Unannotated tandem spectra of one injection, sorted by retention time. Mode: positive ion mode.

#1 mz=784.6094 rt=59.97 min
146.9815 14;
184.0729 100;
185.0764 10;
252.2675 8;
264.2682 36;
265.2713 31;
266.2749 7;
579.5289 6;
604.5920 6;
643.5921 18

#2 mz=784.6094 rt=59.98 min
592.7197 9;
602.6287 19;
603.7362 49;
604.6366 100;
605.5835 5;
606.6926 15;
620.8040 8;
621.6593 15;
622.6503 57;
643.6190 10

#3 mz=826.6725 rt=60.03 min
120.9658 11;
164.0076 16;
184.0728 100;
185.0762 7;
335.3291 7;
487.2156 7;
685.5241 14;
685.6202 19;
703.5651 7;
783.5293 19

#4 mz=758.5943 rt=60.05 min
184.0729 100;
293.3033 4;
294.3150 4;
367.3199 46;
368.3233 74;
369.3261 51;
390.2760 9;
391.2789 13;
392.2821 7

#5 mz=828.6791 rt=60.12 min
184.0261 10;
648.5934 4;
687.6769 13;
769.5229 10;
785.7185 22;
810.7330 100

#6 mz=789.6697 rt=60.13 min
184.1365 100;
185.1189 18;
185.9994 5;
525.5224 4;
655.7780 4;
691.6227 6;
761.4672 5;
771.8340 11

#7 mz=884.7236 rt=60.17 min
252.2675 16;
264.2680 100;
282.2776 11;
628.5921 5

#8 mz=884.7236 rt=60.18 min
646.7288 16;
808.7349 100;
809.7672 4;
826.7622 13

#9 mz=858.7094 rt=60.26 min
206.1415 7;
207.9975 11;
252.2690 14;
264.2680 100;
480.0651 8;
590.5746 8;
602.5858 45;
620.5919 10;
639.7775 8;
717.1479 7

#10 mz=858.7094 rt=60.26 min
620.7103 11;
638.6909 5;
673.6827 5;
782.6714 100;
783.5491 7;
800.7382 10

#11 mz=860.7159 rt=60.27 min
621.7429 4;
622.7009 10;
640.6566 4;
783.8369 15;
784.7465 100;
802.8254 14

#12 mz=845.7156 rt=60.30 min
184.0729 100;
185.0765 30;
186.0772 20

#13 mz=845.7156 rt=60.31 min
184.0572 100;
185.0426 53;
395.2065 28;
467.4522 15;
507.3818 19;
652.6766 14;
764.6682 48;
789.5824 12;
790.4822 16;
842.4620 31

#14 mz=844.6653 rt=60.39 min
184.0111 100;
185.0101 24;
186.0615 13;
506.3326 5

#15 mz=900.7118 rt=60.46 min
444.6853 22;
597.6584 25;
651.7402 24;
715.5220 31;
759.6598 42;
840.7029 100;
844.6737 54;
857.4323 28;
882.3318 61;
883.0228 81

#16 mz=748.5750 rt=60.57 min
184.0337 85;
364.2757 37;
385.2994 15;
606.6813 6;
607.6497 100;
650.7117 4;
730.7263 11

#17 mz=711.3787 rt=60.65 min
264.1910 26;
337.4052 100;
339.9216 26;
530.6213 36;
590.6776 39;
591.6420 67;
612.6882 25;
613.7916 49;
665.5210 58;
694.5251 41

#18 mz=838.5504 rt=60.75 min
653.6085 23;
655.6126 14;
779.5872 100

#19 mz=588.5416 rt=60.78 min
262.2232 100;
280.2878 5;
314.3460 9;
315.2859 6;
553.6604 14;
558.6443 12;
570.5948 92;
571.4997 25

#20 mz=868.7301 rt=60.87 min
184.0094 6;
630.6678 14;
648.6849 8;
792.7246 100;
810.7135 67

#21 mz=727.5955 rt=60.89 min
364.3480 45;
546.4033 33;
565.6339 51;
586.5980 78;
587.3002 33;
607.5616 35;
629.6872 52;
682.5457 59;
684.5603 91;
709.8279 100

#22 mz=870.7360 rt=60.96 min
184.0728 100;
185.0765 20;
186.0773 8;
264.2677 44;
265.2711 38;
266.2746 8;
282.2793 4;
614.6058 4;
632.6202 8

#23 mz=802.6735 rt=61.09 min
322.3879 6;
414.4041 22;
534.6490 4;
640.8046 100;
643.1780 9;
661.7281 80;
673.6755 13;
759.5931 76;
760.2407 5;
784.7661 9

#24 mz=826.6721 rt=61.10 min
184.0728 51;
826.6627 100

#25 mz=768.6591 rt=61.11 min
264.2629 31;
265.2748 31;
266.3281 11;
586.6621 13;
587.7231 33;
588.6869 100;
590.6847 12;
604.6594 5;
605.6826 11;
606.6846 37

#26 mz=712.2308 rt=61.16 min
367.4245 30;
368.3680 67;
439.3403 100;
578.6978 39;
614.5596 46;
645.8621 34;
677.5612 36;
678.7565 32;
695.7975 40;
696.7196 88

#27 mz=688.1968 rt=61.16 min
149.0445 44;
221.0837 31;
343.0143 45;
357.0667 55;
359.0314 34;
360.0278 37;
361.0250 100;
362.0258 41;
363.0227 39;
431.0860 28

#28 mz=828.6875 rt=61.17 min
184.0728 100;
185.0768 11

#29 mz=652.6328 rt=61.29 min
171.1401 7;
211.1535 7;
223.2050 9;
341.3393 51;
342.3134 56;
367.2834 7;
368.3650 7;
594.5382 7;
634.7157 40;
652.6347 100

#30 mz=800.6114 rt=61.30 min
336.3866 56;
547.7012 43;
548.5070 44;
617.7371 92;
618.5951 94;
619.4890 54;
620.6593 42;
636.9832 56;
637.8234 100;
659.5317 57

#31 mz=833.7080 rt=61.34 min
184.0092 100;
185.0047 12;
649.6478 17;
747.5878 30;
775.6375 7;
816.8022 9

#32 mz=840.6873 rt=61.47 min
183.9841 6;
633.6323 8;
655.6719 100;
656.2866 11;
699.7872 17;
742.8110 11;
753.5659 9;
781.6541 26;
797.7687 30;
822.7847 13

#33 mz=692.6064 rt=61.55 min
310.3672 7;
342.3865 4;
376.3971 5;
588.3644 6;
614.5680 5;
647.8351 5;
673.7409 4;
674.7361 100;
676.4920 4

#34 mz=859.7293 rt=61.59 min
110.0208 4;
120.9657 24;
184.0727 78;
185.0766 15;
186.0771 9;
207.9973 100;
209.0012 7;
652.5377 15;
674.5172 31

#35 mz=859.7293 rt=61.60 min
467.4063 25;
507.4802 25;
673.5530 17;
674.6078 100;
675.6232 21;
761.5183 14;
772.5978 40;
801.6584 17;
815.8247 13;
840.9414 23

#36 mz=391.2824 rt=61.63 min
71.0247 6;
113.1106 12;
137.1465 18;
149.0097 20;
209.1187 10;
235.0932 10;
279.2155 30;
294.2791 100;
299.1179 6;
382.3745 11

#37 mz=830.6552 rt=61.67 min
184.1093 24;
414.4724 21;
519.3273 5;
689.6267 20;
787.6385 100;
788.6420 9;
812.7808 9

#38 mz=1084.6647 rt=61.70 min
478.5640 4;
721.7146 5;
727.5444 5;
840.5367 5;
1011.8938 23;
1066.3357 4;
1067.6416 100

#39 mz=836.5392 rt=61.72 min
651.6439 100

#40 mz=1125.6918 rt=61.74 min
843.4999 5;
899.4855 35;
955.5363 100;
956.1807 6;
983.7347 4;
1010.9335 9;
1011.7068 93;
1067.6398 59;
1107.9493 17

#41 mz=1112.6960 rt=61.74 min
675.2017 4;
731.2663 18;
787.3304 57;
843.3917 100;
899.4543 63;
955.5186 22;
1011.5859 4

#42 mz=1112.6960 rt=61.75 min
899.6351 6;
955.6099 44;
1011.6300 100;
1012.4534 5;
1067.6713 79

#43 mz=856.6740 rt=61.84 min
184.0613 69;
508.4955 7;
604.7511 8;
673.8656 6;
769.6396 27;
796.6976 39;
797.7847 100;
805.1696 9;
813.8560 13;
820.9525 9

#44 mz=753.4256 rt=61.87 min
361.2562 6;
364.2712 8;
392.2626 13;
414.3724 5;
611.8043 9;
709.6277 100;
734.7559 16;
735.6019 9

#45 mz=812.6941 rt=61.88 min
120.9658 13;
146.9836 4;
184.0730 100;
185.0772 13;
207.9974 98;
221.7796 5;
605.5488 20;
627.5314 8;
632.6330 25;
678.3812 4

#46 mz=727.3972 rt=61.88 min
333.3860 22;
340.1208 15;
341.1033 10;
341.9905 21;
351.3712 100;
352.3690 45;
353.3687 61;
708.4816 5;
709.8060 32;
710.4507 83

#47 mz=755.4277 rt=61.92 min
392.4059 15;
483.5159 18;
571.6276 12;
574.7162 20;
662.6340 12;
695.6937 57;
696.5258 20;
697.5065 100;
736.6393 45;
737.5465 20

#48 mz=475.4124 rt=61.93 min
139.0323 7;
223.0847 11;
313.2801 100;
385.2852 21

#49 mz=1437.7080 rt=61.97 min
703.2773 32;
785.4500 25;
787.6232 31;
1169.5631 26;
1301.8306 25;
1377.6937 35;
1395.0541 26;
1404.6024 44;
1419.2087 49;
1420.1415 100

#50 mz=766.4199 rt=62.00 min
95.0852 6;
164.0082 7;
184.0729 29;
185.0758 8;
252.2677 11;
264.2680 100;
282.2787 11;
339.2887 8;
625.5129 20;
668.4749 16

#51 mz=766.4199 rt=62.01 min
183.8967 24;
185.1900 23;
619.7249 67;
641.6334 100;
642.7065 47;
668.5833 29;
704.4939 19;
705.5573 19;
722.6630 20;
723.7190 29

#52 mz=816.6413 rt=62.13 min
183.9317 100;
348.3760 23;
491.4601 20;
551.2944 12;
686.8628 10;
718.8788 24;
735.7228 12;
773.6893 14;
774.9683 10;
798.8446 17

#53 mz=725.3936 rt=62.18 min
333.3236 20;
340.0608 17;
351.3470 100;
707.4481 7;
708.3921 55

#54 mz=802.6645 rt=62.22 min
184.0105 100;
661.6592 12;
759.6699 16;
784.8580 9

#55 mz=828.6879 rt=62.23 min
184.0450 5;
282.3060 4;
478.4261 4;
553.3703 7;
643.6758 3;
765.8167 14;
768.7476 5;
769.6703 9;
810.7699 3;
828.6943 100

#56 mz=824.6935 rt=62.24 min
97.1012 20;
146.9813 75;
184.0729 100;
262.2521 59;
263.2566 52;
573.4410 20;
619.6081 45;
641.6015 26;
683.5831 34;
765.5756 85

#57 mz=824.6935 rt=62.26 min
643.8336 4;
644.7294 19;
661.8425 7;
662.8182 9;
683.8019 7;
765.6637 100;
806.8336 10;
807.8268 6

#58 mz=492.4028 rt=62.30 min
340.3228 48;
419.2224 39;
420.4344 28;
433.3687 100;
437.2401 37;
464.4708 97

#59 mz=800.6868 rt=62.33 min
183.9654 20;
620.7024 6;
638.7477 4;
659.6490 40;
741.6663 5;
757.6398 5;
782.6981 100

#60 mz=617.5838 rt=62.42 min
265.3060 10;
265.9448 6;
307.2446 35;
309.3869 16;
333.3465 11;
395.4312 5;
556.1884 5;
588.6347 6;
599.6354 30;
617.5873 100

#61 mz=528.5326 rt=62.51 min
135.1275 22;
262.2959 68;
264.3259 46;
295.3321 32;
306.2630 35;
348.4031 28;
380.4338 41;
487.4485 100

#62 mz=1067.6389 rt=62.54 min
787.3299 15;
843.3918 85;
899.4541 100;
955.5161 96;
1011.5852 12

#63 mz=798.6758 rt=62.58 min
146.9818 7;
164.0085 10;
184.0728 100;
185.0769 10;
264.2671 17;
265.2717 10;
593.5849 5;
636.6275 20;
739.5563 8;
755.4904 9

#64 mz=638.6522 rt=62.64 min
283.3367 37;
311.3579 66;
312.1801 12;
372.4026 12;
578.5961 11;
581.3021 14;
582.3056 100;
593.5834 53;
618.7177 9;
620.7831 67

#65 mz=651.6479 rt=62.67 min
342.3250 4;
593.6618 6;
594.6049 100;
622.7805 5;
632.7325 5;
633.8497 8;
634.7839 33

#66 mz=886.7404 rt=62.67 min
252.2684 15;
264.2679 100;
282.2795 7;
618.6173 11;
630.6163 25;
648.6295 6

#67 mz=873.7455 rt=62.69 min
124.9996 4;
184.0728 100;
185.0765 30;
186.0773 20

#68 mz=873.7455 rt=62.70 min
184.1584 100;
186.1399 37;
467.3770 29;
561.3160 31;
690.7120 31;
815.7195 26;
828.8517 26;
854.9025 25;
856.0286 69;
856.9025 25

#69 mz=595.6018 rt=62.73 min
309.3259 16;
310.3089 72;
311.3129 100;
312.3163 22;
327.3363 17;
328.3397 24;
329.3424 6

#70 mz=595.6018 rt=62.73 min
309.2964 55;
310.3388 100;
311.3239 45;
327.3410 24;
328.2996 25;
329.3052 5;
576.6995 13;
577.7718 5

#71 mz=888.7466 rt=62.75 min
497.2723 5;
632.4563 5;
650.8071 14;
668.9005 8;
703.6133 8;
812.7864 100;
827.6897 6;
830.9615 9;
842.3937 5;
851.7675 8

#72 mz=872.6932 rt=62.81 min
183.9945 100;
185.0910 20;
186.0358 9;
466.4695 13;
506.3658 8;
608.6432 4;
854.9521 8

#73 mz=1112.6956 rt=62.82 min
344.2720 35;
462.3466 40;
485.2819 100;
628.0455 37;
651.5977 77;
874.7755 32;
912.1143 32;
1011.6907 63;
1077.2009 34;
1094.1238 42

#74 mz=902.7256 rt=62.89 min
354.3108 24;
435.2250 26;
438.4339 35;
714.7546 32;
815.5532 25;
846.5032 100;
864.9250 27;
867.0328 53;
885.1035 26;
885.9360 25

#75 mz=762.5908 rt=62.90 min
184.0549 100;
185.0368 13;
267.3046 9;
367.1114 13;
423.1902 10;
552.3881 20;
621.5881 8;
647.9408 9;
734.6780 8;
754.2908 13

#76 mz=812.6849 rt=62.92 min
620.7521 4;
630.6920 13;
631.7196 33;
632.6932 100;
633.6936 5;
634.6758 11;
648.6785 6;
649.6877 14;
650.6791 46

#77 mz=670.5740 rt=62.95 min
329.3487 11;
385.3554 12;
533.7775 9;
572.4726 13;
607.7236 20;
625.6873 41;
627.6229 10;
634.6313 14;
652.8236 100;
653.5945 16

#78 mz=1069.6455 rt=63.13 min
844.3951 12;
845.3976 21;
900.4563 22;
901.4611 53;
956.5198 24;
957.5228 100

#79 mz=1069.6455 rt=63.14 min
957.6229 11;
1012.7778 15;
1013.7067 100

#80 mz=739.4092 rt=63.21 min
339.9647 22;
347.3336 28;
365.4013 100;
482.3973 21;
720.7930 5;
722.3171 47

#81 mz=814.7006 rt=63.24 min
184.0987 9;
629.5865 26;
634.7649 11;
673.6458 27;
716.6151 11;
727.6122 5;
771.5873 25;
796.7504 100;
797.7155 7

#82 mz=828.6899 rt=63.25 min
575.3602 12;
576.5639 16;
645.7372 40;
687.7778 16;
756.6588 17;
769.6100 28;
810.9753 100

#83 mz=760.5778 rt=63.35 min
183.9751 100;
281.0171 21;
282.0117 8;
282.9925 10;
429.1362 8;
431.1014 14;
503.1422 12;
504.2052 12;
505.1653 28;
619.6480 19

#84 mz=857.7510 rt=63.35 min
184.0728 100;
185.0770 7;
207.9970 32;
349.9306 7;
673.5165 12;
675.4744 8;
683.3740 7;
691.5151 7;
768.8004 7;
857.7473 8

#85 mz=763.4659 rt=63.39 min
180.9915 27;
184.1621 64;
385.2584 26;
431.1964 40;
508.7459 34;
521.5501 25;
570.0306 65;
602.5149 79;
617.7162 38;
746.7495 100

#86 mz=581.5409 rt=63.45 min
295.0634 6;
507.6179 5;
509.3806 5;
525.2948 100;
526.2744 18;
539.4061 18;
545.5718 10;
562.7433 5;
563.5262 18;
564.5109 16

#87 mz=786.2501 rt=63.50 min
184.0011 100;
391.2749 10;
504.5160 10;
580.8312 14;
605.8335 18;
612.3869 10;
645.6246 83;
699.5492 11;
744.9709 14;
768.9818 17

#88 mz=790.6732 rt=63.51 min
184.0366 100;
186.1434 51;
264.1968 26;
577.6338 43;
605.5516 82;
610.7242 93;
649.5128 92;
704.9347 29;
747.4302 29;
763.4253 31

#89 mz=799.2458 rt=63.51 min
266.2897 20;
616.9083 31;
617.7187 100;
619.7963 98;
620.6400 40;
635.6215 17;
727.8695 18;
740.5449 37;
756.5035 39;
781.7390 15

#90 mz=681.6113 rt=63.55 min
341.2563 100;
395.4590 12;
415.3582 18;
561.7133 12;
607.5695 17;
621.8365 10;
647.5569 13;
663.1245 14;
663.8210 83;
681.6061 92

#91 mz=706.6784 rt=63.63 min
184.0931 86;
393.4679 13;
565.7080 48;
579.4741 31;
580.4382 100;
630.7633 40;
648.7632 69;
688.5151 38;
689.5479 20;
706.6721 81

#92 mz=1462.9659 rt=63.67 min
810.5518 22;
811.6550 48;
870.4437 23;
1121.8275 32;
1192.5225 30;
1368.4272 24;
1399.9476 31;
1420.3513 28;
1444.3708 62;
1445.3077 100

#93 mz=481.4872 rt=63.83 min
406.4714 17;
407.4551 16;
425.4734 12;
426.4890 100;
427.4979 86

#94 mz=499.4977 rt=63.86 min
305.1734 19;
472.4577 67;
497.4501 100

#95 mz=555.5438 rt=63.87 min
147.0973 17;
176.0599 29;
253.2807 34;
270.3329 40;
320.3692 17;
323.0424 26;
499.3314 100;
510.2777 13;
537.5897 33;
551.0811 50

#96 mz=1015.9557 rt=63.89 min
631.5315 23;
708.5396 40;
880.9535 24;
952.9902 33;
955.8076 35;
956.6821 58;
972.8663 32;
983.7310 61;
988.6855 30;
997.8947 100

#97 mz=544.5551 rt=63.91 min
278.2633 16;
284.1005 25;
317.2223 23;
342.1205 11;
453.4705 29;
503.4149 17;
521.1999 23;
526.3019 100

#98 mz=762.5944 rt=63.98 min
184.0267 100;
185.0222 8

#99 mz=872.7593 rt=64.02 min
184.0729 100;
185.0767 18;
186.0774 6;
634.6484 15

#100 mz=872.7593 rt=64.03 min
183.9757 22;
185.0796 9;
250.1703 13;
598.6018 62;
599.7567 13;
792.6641 11;
814.9069 26;
836.8829 13;
854.1218 32;
872.7583 100

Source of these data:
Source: Mus musculus
Instrument: LTQ Orbitrap Velos
Material: brain cortex
Treatment: mock (PBS)
Time: 2 days
Strain: C57BL/6J
Method: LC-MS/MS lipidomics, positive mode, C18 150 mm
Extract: MPLEx chloroform/methanol, lipid phase
Dataset: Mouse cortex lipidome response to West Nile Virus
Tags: omics, lipidomics, WNV
